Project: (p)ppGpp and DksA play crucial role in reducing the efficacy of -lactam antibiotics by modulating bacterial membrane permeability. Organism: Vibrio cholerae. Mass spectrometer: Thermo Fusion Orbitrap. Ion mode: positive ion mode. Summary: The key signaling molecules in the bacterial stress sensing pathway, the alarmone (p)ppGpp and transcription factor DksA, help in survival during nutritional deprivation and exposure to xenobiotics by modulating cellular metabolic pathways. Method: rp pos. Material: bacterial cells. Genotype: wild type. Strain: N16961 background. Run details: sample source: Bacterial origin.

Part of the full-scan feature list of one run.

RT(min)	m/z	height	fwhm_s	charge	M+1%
9.96	284.186	2.2e4	16	-	-
9.96	706.502	1.9e4	30	-	-
9.96	595.920	1.8e4	18	-	-
9.96	123.081	1.7e4	23	-	-
9.96	320.082	1.1e4	11	-	-
9.96	88.991	1.1e4	28	-	-
9.99	157.084	4.6e4	67	-	-
9.99	308.295	3.7e4	9	-	-
9.99	267.196	2.7e4	7	-	-
9.99	311.164	2.5e4	7	-	-
9.99	289.180	2.2e4	48	-	-
9.99	656.426	1.9e4	21	-	-
9.99	130.159	1.7e4	125	-	-
9.99	206.102	1.4e4	48	-	-
9.99	263.164	1.1e4	14	-	-
10.02	247.170	4.2e4	16	-	-
10.02	213.185	4.2e4	44	-	-
10.02	628.499	3.9e4	7	-	-
10.02	495.308	3.8e4	11	-	-
10.02	376.306	3.1e4	7	-	-
10.02	259.168	1.9e4	46	-	-
10.02	362.340	1.6e4	12	-	-
10.02	621.418	1.6e4	9	-	-
10.02	616.463	1.5e4	7	-	-
10.02	571.429	1.5e4	11	-	-
10.02	117.989	1.3e4	16	-	-
10.02	167.013	1.1e4	14	-	-
10.05	435.368	4.7e4	7	-	-
10.05	589.429	3.7e4	7	-	-
10.05	371.163	3.3e4	39	-	-
10.05	413.266	3.2e4	55	-	-
10.05	454.293	2.7e4	21	-	-
10.05	573.907	2.2e4	14	2	72
10.05	523.421	2.1e4	7	-	-
10.05	229.180	1.8e4	35	-	-
10.05	326.212	1.4e4	16	-	-
10.05	207.063	1.4e4	33	-	-
10.08	284.228	3.9e4	69	-	-
10.08	297.182	3.3e4	11	-	-
10.08	285.191	2.6e4	60	-	-
10.08	321.206	2.6e4	26	-	-
10.08	277.216	2.3e4	16	-	-
10.08	273.185	2.3e4	32	-	-
10.08	343.188	2.3e4	25	-	-
10.08	256.160	2.2e4	76	-	-
10.08	202.033	1.8e4	67	-	-
10.08	233.077	1.3e4	62	-	-
10.08	130.965	1.3e4	11	-	-
10.08	732.455	1.3e4	12	-	-
10.11	569.489	2.8e4	19	-	-
10.11	299.198	2.7e4	12	-	-
10.11	527.236	2.0e4	25	-	-
10.11	645.518	1.9e4	23	-	-
10.11	643.527	1.4e4	32	-	-
10.11	351.091	1.4e4	9	-	-
10.14	551.894	3.8e4	14	2	60
10.14	269.211	3.4e4	44	-	-
10.14	312.197	3.2e4	35	-	-
10.14	201.127	2.9e4	9	-	-
10.14	363.723	2.1e4	30	-	-
10.14	304.231	2.1e4	32	-	-
10.14	741.468	2.0e4	42	-	-
10.14	554.372	1.8e4	11	-	-
10.14	465.391	1.7e4	12	-	-
10.14	251.201	1.6e4	28	-	-
10.14	413.378	1.5e4	7	-	-
10.14	154.131	1.4e4	49	-	-
10.14	365.106	1.4e4	25	-	-
10.14	626.636	1.2e4	27	-	-
10.14	243.196	1.2e4	9	-	-
10.17	259.190	4.1e4	14	-	-
10.17	547.472	3.4e4	48	1	42
10.17	272.204	3.3e4	32	-	-
10.17	213.149	2.6e4	7	-	-
10.17	109.065	1.9e4	7	-	-
10.17	331.227	1.4e4	12	-	-
10.20	475.297	4.5e4	11	-	-
10.20	353.108	4.5e4	7	-	-
10.20	265.177	4.5e4	16	-	-
10.20	529.881	3.4e4	14	2	70
10.20	261.185	3.3e4	21	-	-
10.20	371.195	2.8e4	7	-	-
10.20	317.211	2.7e4	34	-	-
10.20	527.403	1.8e4	12	-	-
10.20	532.358	1.7e4	11	-	-
10.20	148.976	1.5e4	75	-	-
10.20	645.449	1.4e4	34	-	-
10.20	265.216	1.4e4	19	-	-
10.20	203.086	1.3e4	9	-	-
10.23	352.248	4.6e4	12	-	-
10.23	239.141	2.8e4	12	-	-
10.23	517.280	2.3e4	7	-	-
10.23	329.210	2.1e4	36	-	-
10.23	631.269	2.1e4	7	-	-
10.23	225.185	2.0e4	34	-	-
10.23	174.128	1.1e4	19	-	-
10.26	371.183	4.7e4	9	-	-
10.26	303.196	2.9e4	39	-	-
10.26	295.188	2.8e4	20	-	-
10.26	297.082	2.2e4	43	-	-
10.26	434.361	2.2e4	9	-	-
10.26	711.477	2.1e4	39	-	-
10.26	505.390	1.8e4	11	-	-
10.26	207.138	1.6e4	7	-	-
10.26	241.156	1.4e4	11	-	-
10.26	665.583	1.3e4	32	-	-
10.26	714.506	1.2e4	28	-	-
10.26	100.076	1.2e4	71	-	-
10.29	401.167	4.4e4	9	-	-
10.29	243.136	4.0e4	7	-	-
10.29	401.090	3.8e4	9	-	-
10.29	507.867	3.3e4	18	2	68
10.29	316.195	2.6e4	11	-	-
10.29	372.311	2.5e4	7	-	-
10.29	285.185	2.4e4	35	-	-
10.29	510.345	2.1e4	11	-	-
10.29	539.261	1.9e4	11	-	-
10.29	664.458	1.7e4	23	-	-
10.29	320.222	1.4e4	7	-	-
10.29	309.182	1.4e4	14	-	-
10.29	279.193	1.3e4	18	-	-
10.32	289.216	4.4e4	16	-	-
10.32	370.332	3.9e4	11	-	-
10.32	353.305	3.3e4	11	-	-
10.32	441.373	2.8e4	9	-	-
10.32	247.227	2.0e4	14	-	-
10.32	483.377	2.0e4	9	-	-
10.32	488.332	1.9e4	11	-	-
10.32	359.720	1.8e4	11	-	-
10.32	722.499	1.5e4	14	-	-
10.32	291.232	1.4e4	12	-	-
10.32	273.242	1.4e4	23	-	-
10.35	313.235	4.3e4	12	-	-
10.35	408.309	3.7e4	7	-	-
10.35	357.204	2.6e4	7	-	-
10.35	442.301	2.0e4	62	-	-
10.35	291.195	1.9e4	18	-	-
10.35	256.235	1.9e4	7	-	-
10.35	121.016	1.8e4	74	-	-
10.35	308.280	1.7e4	13	-	-
10.35	307.227	1.5e4	39	-	-
10.35	733.432	1.2e4	12	-	-
10.35	175.036	1.1e4	23	-	-
10.37	357.261	4.3e4	9	-	-
10.37	445.314	3.8e4	16	-	-
10.37	256.300	3.8e4	9	-	-
10.37	702.468	3.5e4	16	1	44
10.37	279.232	3.5e4	20	-	-
10.37	396.332	3.1e4	9	-	-
10.37	352.306	3.0e4	7	-	-
10.37	485.854	2.8e4	14	2	53
10.37	489.340	2.8e4	14	-	-
10.37	463.841	2.6e4	13	2	48
10.37	739.450	2.6e4	18	-	-
10.37	444.405	2.5e4	20	-	-
10.37	335.279	2.3e4	14	-	-
10.37	325.177	2.3e4	37	-	-
10.37	421.329	1.4e4	14	-	-
10.37	263.201	1.2e4	11	-	-
10.40	572.437	4.4e4	9	-	-
10.40	440.358	3.8e4	9	-	-
10.40	523.656	3.3e4	11	-	-
10.40	533.366	3.1e4	9	-	-
10.40	726.468	3.0e4	14	-	-
10.40	577.392	2.9e4	9	-	-
10.40	429.792	2.8e4	9	-	-
10.40	473.818	2.4e4	9	-	-
10.40	233.190	1.9e4	23	-	-
10.40	467.358	1.8e4	13	-	-
10.40	610.184	1.3e4	48	-	-
10.40	284.267	1.1e4	14	-	-
10.40	749.531	9.5e3	13	-	-
10.40	120.981	9.5e3	14	-	-
10.43	395.240	3.9e4	14	-	-
10.43	660.489	3.4e4	7	-	-
10.43	277.216	3.1e4	25	-	-
10.43	451.805	2.8e4	7	-	-
10.43	295.227	2.7e4	16	-	-
10.43	652.455	2.7e4	11	-	-
10.43	625.335	2.4e4	11	-	-
10.43	407.779	2.1e4	7	-	-
10.43	231.174	1.8e4	7	-	-
10.43	390.285	1.7e4	11	-	-
10.43	466.319	1.6e4	7	-	-
10.43	339.289	1.4e4	9	-	-
10.43	117.989	1.1e4	14	-	-
10.46	673.549	4.5e4	29	1	48
10.46	469.329	4.4e4	18	1	32
10.46	282.279	2.4e4	37	-	-
10.46	247.206	1.5e4	36	-	-
10.46	722.167	1.3e4	32	-	-
10.46	766.417	1.1e4	27	-	-
10.50	317.212	1.7e4	14	-	-
10.50	225.221	1.5e4	41	-	-
10.50	183.138	1.2e4	30	-	-
10.50	415.106	1.2e4	11	-	-
10.53	789.669	4.7e4	7	-	-
10.53	577.358	4.3e4	13	-	-
10.53	457.436	3.8e4	9	-	-
10.53	471.416	2.7e4	9	-	-
10.53	648.460	1.1e4	13	-	-
10.56	706.503	4.6e4	13	1	43
10.56	415.183	4.5e4	13	-	-
10.56	429.405	4.5e4	11	-	-
10.56	447.251	3.5e4	9	-	-
10.56	421.200	2.2e4	7	-	-
10.56	263.237	1.7e4	7	-	-
10.59	531.408	4.4e4	18	1	37
10.59	416.374	3.9e4	5	-	-
10.59	330.210	3.3e4	14	-	-
10.59	257.190	2.7e4	44	-	-
10.59	429.162	2.2e4	11	-	-
10.59	399.205	2.1e4	11	-	-
10.59	417.216	1.6e4	9	-	-
10.59	431.231	1.6e4	7	-	-
10.59	719.532	1.2e4	7	-	-
10.59	576.411	1.1e4	9	-	-
10.59	129.091	1.0e4	20	-	-
10.62	319.224	4.7e4	11	-	-
10.62	479.843	3.7e4	7	-	-
10.62	553.390	3.1e4	12	-	-
10.62	365.265	2.8e4	7	-	-
10.62	414.431	2.1e4	12	-	-
10.62	840.055	2.0e4	14	-	-
10.62	383.156	2.0e4	9	-	-
10.62	288.225	2.0e4	12	-	-
10.62	245.190	1.5e4	12	-	-
10.62	611.535	1.3e4	9	-	-
10.64	493.859	3.5e4	11	-	-
10.64	369.231	2.0e4	7	-	-
10.67	319.284	4.1e4	9	-	-
10.67	253.216	3.1e4	11	-	-
10.67	664.693	1.4e4	12	-	-
10.67	341.266	1.3e4	11	-	-
10.67	331.227	1.0e4	12	-	-
10.70	272.258	4.1e4	5	-	-
10.70	659.965	2.7e4	21	-	-
10.70	702.448	1.8e4	21	-	-
10.70	677.003	1.6e4	12	-	-
10.70	359.211	1.5e4	29	-	-
10.70	183.174	7.7e3	12	-	-
10.73	764.416	4.7e4	29	1	39
10.73	352.739	4.5e4	23	2	48
10.73	465.250	4.4e4	7	-	-
10.73	698.500	3.4e4	21	1	45
10.73	748.443	2.1e4	34	-	-
10.73	732.467	1.9e4	36	-	-
10.73	703.452	1.8e4	16	-	-
10.73	380.222	1.4e4	27	-	-
10.73	267.268	9.3e3	21	-	-
10.76	360.746	2.0e4	23	-	-
10.76	256.235	1.3e4	20	-	-
10.76	344.236	1.3e4	16	-	-
10.76	664.333	1.2e4	9	-	-
10.76	372.236	1.0e4	11	-	-
10.79	323.219	3.8e4	12	-	-
10.79	429.319	3.5e4	7	-	-
10.79	401.341	1.7e4	7	-	-
10.79	353.719	1.6e4	30	-	-
10.79	318.264	1.5e4	9	-	-
10.79	664.274	1.5e4	16	-	-
10.79	237.221	1.4e4	75	-	-
10.79	390.730	1.3e4	25	-	-
10.82	438.503	4.6e4	14	1	33
10.82	265.253	2.2e4	11	-	-
10.82	459.827	2.0e4	25	-	-
10.82	301.217	1.5e4	27	-	-
10.82	364.248	1.1e4	12	-	-
10.85	343.734	2.6e4	29	-	-
10.85	316.285	2.2e4	9	-	-
10.85	664.704	1.6e4	18	-	-
10.85	498.400	1.6e4	9	-	-
10.85	454.374	1.4e4	11	-	-
10.88	414.321	3.9e4	7	-	-
10.88	438.787	3.8e4	7	-	-
10.88	608.429	3.5e4	11	-	-
10.88	460.800	3.2e4	9	-	-
10.88	328.285	3.0e4	7	-	-
10.88	669.065	2.4e4	21	-	-
10.88	846.560	1.7e4	9	-	-
10.88	425.363	1.6e4	93	-	-
10.88	733.522	1.2e4	12	-	-
10.91	727.460	4.4e4	7	1	58
10.91	379.354	2.9e4	7	-	-
10.91	810.557	2.7e4	7	-	-
10.91	771.487	2.7e4	7	-	-
10.91	529.374	2.5e4	7	-	-
10.91	485.347	2.1e4	7	-	-
10.91	327.252	1.9e4	14	-	-
10.91	445.247	1.8e4	9	-	-
10.91	750.201	1.4e4	23	-	-
10.91	824.522	1.3e4	11	-	-
10.91	153.034	8.0e3	16	-	-
10.94	514.651	3.6e4	28	2	46
10.94	415.183	3.1e4	14	-	-
10.94	443.177	2.2e4	12	-	-
10.94	431.231	2.1e4	11	-	-
10.94	435.216	2.1e4	11	-	-
10.94	708.516	1.3e4	21	-	-
10.94	383.316	1.3e4	14	-	-
10.94	994.671	1.0e4	16	-	-
10.94	494.566	9.5e3	11	-	-
10.97	397.172	4.7e4	9	-	-
10.97	367.216	3.2e4	7	-	-
10.97	697.354	2.2e4	9	-	-
10.97	721.832	1.5e4	23	-	-
10.97	383.352	1.2e4	14	-	-
11.00	407.337	4.7e4	7	-	-
11.00	168.978	4.6e4	11	-	-
11.00	363.310	4.5e4	14	-	-
11.00	739.450	2.0e4	14	-	-
11.00	749.866	2.0e4	55	-	-
11.00	821.528	2.0e4	11	-	-
11.00	367.336	1.1e4	16	-	-
11.03	583.442	3.2e4	7	-	-
11.03	693.475	2.9e4	7	-	-
11.03	245.051	1.7e4	140	-	-
11.03	684.203	9.4e3	11	-	-
11.06	271.206	2.0e4	37	-	-
11.06	527.659	1.9e4	14	-	-
11.06	242.248	1.8e4	11	-	-
11.09	352.321	4.7e4	7	-	-
11.09	372.293	3.2e4	27	-	-
11.09	523.360	1.4e4	14	-	-
11.09	340.394	1.2e4	11	-	-
11.09	637.551	1.1e4	11	-	-
11.12	429.373	3.4e4	9	-	-
11.12	321.315	3.2e4	7	-	-
11.12	451.426	2.8e4	7	-	-
11.12	383.400	2.3e4	7	-	-
11.12	382.441	2.1e4	12	-	-
11.12	764.541	1.7e4	39	-	-
11.12	950.975	1.3e4	37	-	-
11.12	130.965	1.2e4	11	-	-
11.12	966.144	1.2e4	12	-	-
11.15	641.546	4.2e4	9	-	-
11.15	714.545	3.4e4	12	1	47
11.15	298.310	2.9e4	7	-	-
11.15	351.250	2.4e4	9	-	-
11.15	345.732	2.0e4	18	2	58
11.15	615.497	1.1e4	21	-	-
11.18	349.707	4.7e4	12	2	44
11.18	380.337	4.4e4	7	-	-
11.18	273.221	2.8e4	30	-	-
11.18	326.342	2.0e4	14	-	-
11.18	341.718	1.9e4	11	-	-
11.18	528.667	1.4e4	18	-	-
11.18	949.322	1.1e4	32	-	-
11.18	75.044	9.3e3	14	-	-
11.21	339.289	4.0e4	11	-	-
11.21	459.186	3.2e4	16	-	-
11.21	529.251	3.2e4	9	-	-
11.21	736.508	2.2e4	69	-	-
11.21	722.167	1.8e4	46	-	-
11.21	955.387	1.3e4	16	-	-
11.24	443.214	4.6e4	16	-	-
11.24	751.852	1.9e4	46	-	-
11.24	921.623	1.8e4	25	-	-
11.24	445.247	1.5e4	12	-	-
11.24	834.548	1.5e4	9	-	-
11.24	720.181	1.3e4	18	-	-
11.24	932.872	1.3e4	16	-	-
11.24	936.299	1.3e4	28	3	129
11.24	174.128	1.0e4	7	-	-
11.27	312.326	4.6e4	9	-	-
11.27	338.209	3.8e4	20	-	-
11.27	688.603	1.7e4	48	-	-
11.27	750.518	1.3e4	12	-	-
11.27	998.648	1.2e4	16	-	-
11.30	664.457	3.3e4	41	-	-
11.30	736.842	2.6e4	57	3	67
11.30	443.137	2.3e4	14	-	-
11.30	449.231	2.2e4	16	-	-
11.30	714.506	2.2e4	30	1	63
11.30	457.193	2.1e4	16	-	-
11.30	721.833	1.7e4	34	-	-
11.30	369.352	1.5e4	53	-	-
11.30	700.452	1.5e4	7	-	-
11.30	459.263	1.4e4	12	-	-
11.30	699.565	1.3e4	16	-	-
11.30	943.879	1.2e4	14	-	-
11.33	496.384	4.7e4	9	-	-
11.33	553.431	4.6e4	9	-	-
11.33	639.566	4.3e4	18	1	46
11.33	358.241	4.3e4	16	-	-
11.33	702.535	4.1e4	11	-	-
11.33	457.314	3.9e4	7	-	-
11.33	452.358	3.5e4	7	-	-
11.33	540.411	3.4e4	7	-	-
11.33	501.340	3.1e4	5	-	-
11.33	350.327	3.0e4	7	-	-
11.33	663.466	2.9e4	9	-	-
11.33	597.458	2.5e4	9	-	-
11.33	746.562	2.0e4	9	-	-
11.33	454.425	1.9e4	7	-	-
11.33	641.484	1.7e4	7	-	-
11.33	447.149	1.7e4	9	-	-
11.33	427.236	1.6e4	11	-	-
11.33	707.491	1.6e4	16	-	-
11.33	385.331	1.6e4	7	-	-
